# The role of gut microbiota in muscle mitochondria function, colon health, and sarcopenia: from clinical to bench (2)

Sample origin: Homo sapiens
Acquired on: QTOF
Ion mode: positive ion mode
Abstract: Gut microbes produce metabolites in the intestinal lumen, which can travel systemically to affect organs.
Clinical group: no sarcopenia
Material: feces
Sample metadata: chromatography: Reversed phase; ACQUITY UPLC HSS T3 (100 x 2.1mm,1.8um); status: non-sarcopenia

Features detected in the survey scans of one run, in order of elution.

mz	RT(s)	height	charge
151.1	225	4.0e2	-
295.2	226	5.6e2	-
137.0	226	3.9e2	-
347.2	226	2.5e2	-
290.1	227	5.3e2	-
337.2	227	4.0e2	-
123.1	227	3.6e2	-
292.2	227	6.8e2	-
179.1	227	6.6e2	-
211.1	227	4.4e2	-
107.1	227	4.0e2	-
314.1	227	3.7e2	-
177.9	228	3.3e2	-
251.2	228	2.6e2	-
288.2	229	4.9e2	-
236.2	229	3.1e2	-
487.3	229	1.2e3	-
155.1	229	6.1e2	-
194.1	229	3.2e2	-
339.1	229	3.0e2	-
74.9	229	2.4e2	-
221.1	230	9.7e2	-
109.1	230	4.8e2	-
378.2	230	4.3e2	-
151.1	230	4.0e2	-
235.2	230	1.4e3	-
348.2	230	9.9e2	-
346.2	230	7.1e2	-
180.1	230	6.9e2	-
169.1	230	3.2e2	-
253.1	231	4.8e2	-
416.3	231	4.6e2	-
197.1	231	7.1e2	-
415.1	231	5.4e2	-
417.1	231	5.0e2	-
255.1	231	3.8e2	-
172.1	232	5.9e2	-
209.1	232	5.2e2	-
199.1	232	4.1e2	-
107.1	232	3.4e2	-
